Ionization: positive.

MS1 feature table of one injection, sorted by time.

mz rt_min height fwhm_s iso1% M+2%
139.983 6.39 1.2e1 4 - -
241.890 6.41 1.5e1 5 - -
100.509 6.44 1.8e1 22 - -
158.002 6.46 3.3e1 4 - -
145.932 6.46 1.4e1 11 - -
182.987 6.46 1.2e1 5 - -
143.962 6.48 1.1e1 5 - -
112.017 6.49 3.2e1 19 - -
405.111 6.49 3.2e1 3 - -
420.103 6.50 2.0e1 4 - -
115.971 6.54 2.1e1 6 - -
115.966 6.55 1.8e1 8 - -
130.009 6.58 1.7e1 6 - -
111.988 6.59 3.0e1 5 - -
102.013 6.60 1.5e1 8 - -
141.963 6.60 4.3e1 5 - -
549.304 6.63 3.3e1 5 - -
154.996 6.63 1.7e1 6 - -
158.003 6.68 2.7e1 11 - -
171.991 6.68 1.6e1 9 - -
186.958 6.69 5.4e1 26 - -
115.962 6.70 1.8e1 7 - -
133.099 6.70 9.9e0 3 - -
143.961 6.71 1.4e1 4 - -
111.985 6.73 2.6e1 13 - -
145.933 6.74 2.1e1 2 - -
114.972 6.74 1.0e1 5 - -
115.968 6.77 1.6e1 4 - -
117.935 6.79 1.0e1 4 - -
114.967 6.80 1.3e1 5 - -
285.172 6.81 2.2e1 2 - -
130.008 6.81 1.7e1 17 - -
154.987 6.84 2.6e1 11 - -
143.039 6.85 1.2e1 4 - -
115.965 6.87 2.1e1 9 - -
102.012 6.87 1.6e1 4 - -
100.508 6.87 1.4e1 25 - -
241.890 6.87 1.4e1 5 - -
100.511 6.87 1.0e1 5 - -
158.003 6.90 2.5e1 4 - -
159.962 6.92 1.3e1 8 - -
112.016 6.93 4.2e1 29 - -
112.957 6.93 1.5e1 4 - -
117.936 6.93 1.0e1 9 - -
114.971 6.94 1.5e1 3 - -
171.995 6.95 1.9e1 12 - -
258.883 6.98 1.4e1 5 - -
156.970 6.98 1.3e1 7 - -
111.518 6.99 1.1e1 4 - -
557.168 7.01 5.1e1 5 - -
141.962 7.02 4.9e1 28 - -
631.139 7.03 2.7e1 5 - -
558.163 7.03 2.3e1 5 - -
130.012 7.03 1.9e1 5 - -
112.959 7.03 1.1e1 5 - -
158.004 7.05 2.9e1 8 - -
139.987 7.05 1.4e1 5 - -
114.973 7.06 1.3e1 3 - -
171.994 7.06 1.2e1 5 - -
143.042 7.06 1.1e1 3 - -
143.963 7.07 1.4e1 11 - -
115.965 7.08 1.4e1 6 - -
258.887 7.09 1.0e1 6 - -
646.285 7.09 1.0e1 3 - -
169.982 7.11 1.4e1 4 - -
908.283 7.15 3.3e1 5 - -
909.279 7.15 3.2e1 2 - -
386.148 7.15 2.2e1 6 - -
663.393 7.15 1.4e1 5 - -
346.256 7.15 5.9e1 5 - -
594.280 7.15 5.3e1 5 36 -
267.065 7.15 5.1e1 7 - -
167.142 7.15 3.4e1 5 - -
706.374 7.15 3.4e1 3 - -
196.144 7.16 5.2e1 6 - -
133.101 7.16 4.4e1 6 - -
171.106 7.16 3.4e1 4 - -
706.364 7.16 3.2e1 5 - -
107.087 7.16 2.7e1 5 - -
720.376 7.16 2.5e1 3 - -
375.278 7.16 1.2e1 5 - -
109.102 7.16 1.0e1 2 - -
692.349 7.17 4.9e1 4 - -
135.115 7.17 4.4e1 3 - -
1096.493 7.17 1.8e1 3 - -
119.086 7.17 1.1e1 4 - -
347.272 7.17 1.1e1 4 - -
1174.432 7.17 1.1e1 4 - -
133.104 7.18 4.3e1 5 - -
718.387 7.18 2.7e1 4 - -
268.069 7.18 1.6e1 5 - -
151.108 7.19 1.1e1 5 - -
557.164 7.21 4.9e1 6 - -
297.219 7.22 1.7e1 6 - -
102.012 7.22 1.0e1 4 - -
661.277 7.23 5.5e1 4 - -
675.243 7.23 1.0e1 3 - -
115.962 7.24 1.9e1 6 - -
130.010 7.24 1.6e1 3 - -
100.512 7.25 1.5e1 13 - -
145.931 7.25 1.5e1 5 - -
616.296 7.25 1.5e1 5 - -
139.988 7.27 1.4e1 4 - -
158.000 7.28 2.4e1 6 - -
110.019 7.31 2.6e1 23 - -
141.960 7.31 4.8e1 10 - -
241.883 7.31 1.3e1 4 - -
111.986 7.33 2.3e1 8 - -
115.966 7.34 2.1e1 7 - -
141.962 7.35 5.2e1 17 - -
186.958 7.36 4.8e1 12 - -
111.983 7.37 2.7e1 4 - -
112.016 7.39 3.8e1 16 - -
226.182 7.39 3.0e1 6 - -
112.963 7.39 1.6e1 4 - -
241.886 7.39 1.4e1 6 - -
100.509 7.42 1.7e1 8 - -
473.124 7.42 1.1e1 6 - -
111.520 7.42 1.6e1 7 - -
156.972 7.46 1.6e1 9 - -
171.999 7.46 1.5e1 3 - -
112.015 7.48 3.5e1 7 - -
100.511 7.48 1.7e1 2 - -
159.967 7.48 1.6e1 5 - -
158.004 7.48 3.8e1 18 - -
241.882 7.48 1.4e1 4 - -
111.982 7.49 2.6e1 6 - -
139.988 7.50 1.5e1 5 - -
111.986 7.51 1.9e1 10 - -
102.013 7.51 9.6e0 11 - -
112.959 7.52 2.0e1 4 - -
285.064 7.52 1.9e1 2 - -
165.127 7.53 5.6e1 9 - -
158.000 7.53 2.3e1 4 - -
171.994 7.53 1.1e1 5 - -
145.932 7.53 1.5e1 6 - -
154.989 7.53 1.5e1 5 - -
147.119 7.55 4.7e1 6 - -
182.983 7.55 1.1e1 3 - -
367.156 7.56 4.1e1 9 - -
699.435 7.56 3.2e1 5 - -
107.088 7.56 2.1e1 11 - -
121.105 7.56 1.7e1 4 - -
667.427 7.56 1.2e1 4 - -
596.297 7.57 3.8e1 8 - -
313.242 7.57 3.3e1 5 - -
1099.532 7.57 2.5e1 4 - -
589.442 7.57 2.5e1 5 - -
1069.611 7.57 1.5e1 4 - -
625.464 7.58 5.8e1 4 - -
607.460 7.58 5.5e1 4 - -
135.116 7.58 5.1e1 12 - -
721.404 7.58 4.9e1 5 - -
1100.563 7.58 4.5e1 5 - -
167.147 7.58 4.3e1 4 18 -
171.101 7.58 3.6e1 3 - -
608.455 7.58 2.4e1 4 - -
722.399 7.58 2.1e1 4 - -
133.103 7.59 5.7e1 8 - -
389.166 7.59 4.9e1 6 - -
481.312 7.59 1.8e1 3 - -
1098.563 7.59 5.2e1 3 - -
386.177 7.59 4.1e1 3 - -
259.204 7.59 3.7e1 4 - -
1044.623 7.59 3.2e1 5 - -
711.400 7.59 2.1e1 4 - -
125.095 7.59 2.0e1 4 - -
687.455 7.59 2.0e1 5 - -
111.079 7.59 1.6e1 6 - -
393.164 7.59 1.5e1 4 - -
265.076 7.59 1.0e1 5 - -
376.305 7.60 5.4e1 3 - -
264.072 7.60 1.8e1 2 - -
131.087 7.60 1.6e1 5 - -
724.417 7.60 1.1e1 3 - -
337.202 7.60 9.1e0 4 - -
348.276 7.61 5.7e1 7 - -
369.205 7.61 4.9e1 4 - -
167.144 7.62 4.1e1 4 - -
117.072 7.62 1.4e1 5 - -
186.962 7.64 2.9e1 6 - -
376.309 7.64 4.6e1 4 - -
1461.642 7.64 1.6e1 4 - -
135.083 7.64 9.2e0 4 - -
113.967 7.65 4.7e1 6 - -
569.363 7.66 4.1e1 4 - -
480.214 7.67 4.3e1 3 - -
580.315 7.67 1.6e1 5 - -
121.101 7.68 2.9e1 9 - -
105.070 7.68 2.2e1 5 - -
868.389 7.68 1.9e1 2 - -
309.095 7.68 1.6e1 7 - -
137.091 7.68 1.2e1 6 - -
109.101 7.68 1.1e1 6 - -
119.086 7.69 4.5e1 7 - -
165.121 7.69 1.2e1 3 - -
162.137 7.70 6.0e1 7 - -
137.132 7.70 4.4e1 7 - -
156.972 7.70 1.0e1 6 - -
123.079 7.70 1.8e1 4 - -
237.140 7.71 1.9e1 3 - -
186.958 7.72 3.5e1 4 - -
267.116 7.72 3.3e1 7 - -
130.003 7.74 1.1e1 4 - -
268.080 7.75 2.9e1 4 - -
114.970 7.76 1.1e1 4 - -
139.986 7.77 1.4e1 4 - -
111.980 7.80 2.2e1 3 - -
154.992 7.80 1.9e1 6 - -
169.975 7.81 2.0e1 3 - -
111.519 7.81 1.6e1 6 - -
159.965 7.83 1.4e1 4 - -
236.942 7.83 1.2e1 5 - -
186.959 7.84 5.3e1 4 - -
184.982 7.85 1.4e1 4 - -
182.973 7.86 1.5e1 4 - -
117.957 7.90 1.3e1 8 - -
141.958 7.91 4.7e1 8 - -
567.311 7.91 5.0e1 8 - -
159.969 7.92 1.2e1 4 - -
639.240 7.93 2.7e1 9 - -
531.283 7.93 2.5e1 5 - -
145.936 7.93 1.4e1 7 - -
158.005 7.94 2.9e1 18 - -
114.971 7.94 1.2e1 9 - -
283.250 7.95 1.1e1 3 - -
531.297 7.98 2.0e1 2 - -
111.522 7.99 1.3e1 7 - -
111.984 8.02 2.9e1 10 - -
112.959 8.02 1.9e1 6 - -
186.958 8.03 5.3e1 19 - -
169.981 8.03 2.2e1 8 - -
145.929 8.07 1.4e1 6 - -
557.158 8.10 1.1e1 5 - -
171.994 8.12 1.7e1 7 - -
143.963 8.13 1.7e1 5 - -
102.014 8.14 1.4e1 11 - -
241.884 8.18 2.2e1 17 - -
111.517 8.19 1.4e1 6 - -
156.969 8.20 1.4e1 5 - -
139.986 8.21 1.9e1 4 - -
112.016 8.22 4.8e1 24 - -
159.964 8.23 1.6e1 3 - -
100.509 8.24 1.8e1 32 - -
154.992 8.25 2.4e1 14 - -
228.196 8.30 5.0e1 11 - -
111.520 8.30 1.6e1 19 - -
111.983 8.32 2.5e1 9 - -
169.978 8.33 2.0e1 5 - -
158.003 8.34 3.2e1 3 - -
241.885 8.34 1.6e1 3 - -
193.158 8.35 1.2e1 4 - -
139.988 8.35 2.3e1 9 - -
139.997 8.37 2.5e1 9 - -
112.961 8.40 1.6e1 4 - -
169.980 8.40 1.5e1 4 - -
117.951 8.41 1.1e1 4 - -
186.958 8.43 6.0e1 15 - -
111.987 8.46 3.6e1 5 - -
141.961 8.47 5.3e1 12 - -
156.963 8.47 1.2e1 5 - -
143.039 8.49 9.6e0 7 - -
100.508 8.51 2.1e1 11 14 -
112.958 8.52 2.3e1 3 - -
115.965 8.52 1.9e1 11 - -
241.886 8.54 2.3e1 9 - -
171.994 8.55 1.3e1 5 - -
145.927 8.56 1.8e1 9 - -
184.987 8.57 1.7e1 4 - -
156.969 8.57 1.3e1 6 - -
265.105 8.59 1.2e1 7 - -
130.003 8.61 1.2e1 3 - -
158.002 8.63 3.5e1 6 - -
141.961 8.64 4.8e1 10 - -
241.882 8.64 2.0e1 8 - -
102.015 8.67 1.7e1 4 - -
111.519 8.68 1.8e1 9 - -
145.927 8.69 1.7e1 4 - -
111.984 8.71 2.7e1 15 - -
159.967 8.71 1.6e1 4 - -
130.008 8.72 2.1e1 8 - -
171.994 8.73 1.9e1 9 - -
114.975 8.74 1.1e1 4 - -
110.018 8.75 3.2e1 94 - -
115.967 8.75 2.2e1 5 - -
165.990 8.75 9.2e0 3 - -
111.519 8.77 1.6e1 9 - -
303.881 8.78 1.2e1 3 - -
143.966 8.79 1.8e1 5 - -
102.013 8.79 1.2e1 13 - -
186.957 8.81 6.1e1 30 - -
111.981 8.81 2.5e1 5 - -
169.979 8.81 2.0e1 5 - -
100.509 8.83 2.2e1 24 - -
141.959 8.84 4.2e1 7 - -
112.016 8.85 5.5e1 47 - -
158.006 8.85 3.4e1 4 - -
141.000 8.85 1.0e1 4 - -
159.959 8.85 1.5e1 5 - -
111.983 8.87 2.3e1 3 - -
115.968 8.87 2.3e1 7 - -
241.887 8.87 2.0e1 6 - -
143.960 8.88 2.3e1 4 - -
139.987 8.89 2.4e1 6 - -
100.512 8.89 1.9e1 4 - -
112.955 8.89 1.6e1 7 - -
114.974 8.90 1.4e1 4 - -
111.521 8.90 1.9e1 4 - -
102.016 8.92 1.3e1 12 - -
169.978 8.93 1.6e1 4 - -
128.954 8.96 6.0e1 28 - -
112.960 8.96 1.5e1 2 - -
141.961 8.97 5.6e1 12 - -
128.950 8.97 5.4e1 5 - -
115.967 8.97 2.6e1 8 - -
186.960 9.00 4.9e1 7 - -
156.972 9.01 1.2e1 4 - -
113.017 9.01 1.0e1 4 - -
474.248 9.02 5.5e1 4 - -
466.220 9.02 4.7e1 16 - -
425.137 9.02 3.4e1 11 - -
475.256 9.02 2.9e1 7 - -
143.964 9.02 1.7e1 6 - -
106.069 9.02 1.2e1 5 - -
790.375 9.03 4.0e1 4 - -
111.982 9.03 2.9e1 2 - -
489.118 9.03 1.4e1 4 - -
147.062 9.05 1.3e1 4 - -
474.242 9.06 5.9e1 5 - -
139.987 9.07 2.1e1 6 - -
145.931 9.07 1.9e1 5 - -
369.164 9.07 1.7e1 6 - -
389.192 9.08 3.6e1 6 - -
410.171 9.08 2.5e1 6 - -
128.950 9.09 5.3e1 4 - -
117.962 9.09 1.1e1 6 - -
420.235 9.09 9.1e0 6 - -
159.968 9.10 1.5e1 6 - -
186.960 9.11 4.5e1 5 - -
115.961 9.11 1.8e1 4 - -
419.224 9.12 3.6e1 4 - -
143.959 9.12 1.4e1 10 - -
433.243 9.13 5.9e1 11 - -
281.101 9.13 2.3e1 10 - -
474.248 9.14 5.4e1 12 - -
141.958 9.14 4.7e1 3 - -
115.966 9.14 2.1e1 6 - -
184.987 9.14 1.7e1 10 - -
267.128 9.15 4.2e1 5 - -
112.957 9.15 1.9e1 5 - -
130.009 9.15 1.7e1 3 - -
405.211 9.15 1.5e1 3 - -
182.983 9.16 1.7e1 3 - -
114.970 9.17 1.3e1 9 - -
186.956 9.18 5.4e1 7 - -
158.002 9.19 2.5e1 4 - -
277.183 9.19 2.2e1 6 - -
145.941 9.20 1.5e1 3 - -
475.252 9.21 2.0e1 6 - -
489.245 9.21 9.3e0 6 - -
186.959 9.23 4.8e1 10 - -
369.169 9.23 1.9e1 4 - -
153.979 9.23 9.9e0 3 - -
141.961 9.24 4.6e1 5 - -
419.220 9.24 3.1e1 6 - -
267.120 9.25 3.6e1 5 - -
489.095 9.25 1.6e1 2 - -
467.234 9.25 1.1e1 9 - -
128.949 9.26 4.9e1 6 - -
159.969 9.28 1.3e1 8 - -
158.004 9.28 2.7e1 17 - -
171.988 9.28 1.4e1 4 - -
303.885 9.29 9.1e0 4 - -
141.963 9.30 4.4e1 5 - -
117.939 9.30 9.1e0 3 - -
130.969 9.33 4.6e1 5 - -
111.520 9.33 1.8e1 14 - -
143.959 9.33 1.3e1 5 - -
184.990 9.34 1.6e1 4 - -
241.886 9.34 2.0e1 13 - -
171.993 9.37 1.6e1 8 - -
316.285 9.38 1.5e1 5 - -
117.959 9.38 1.2e1 4 - -
115.965 9.39 2.4e1 7 - -
111.517 9.40 1.7e1 6 - -
169.979 9.41 1.8e1 5 - -
100.508 9.43 2.6e1 25 - -
130.008 9.43 1.5e1 4 - -
130.967 9.44 5.5e1 22 - -
139.985 9.45 2.1e1 3 - -
172.000 9.50 1.2e1 7 - -
154.990 9.51 1.9e1 3 - -
128.953 9.54 4.9e1 15 - -
139.989 9.55 2.5e1 14 - -
130.010 9.56 1.6e1 4 - -
115.966 9.56 2.6e1 17 - -
241.880 9.57 1.8e1 11 - -
111.983 9.59 2.3e1 8 - -
154.995 9.61 1.9e1 7 - -
169.976 9.61 1.8e1 7 - -
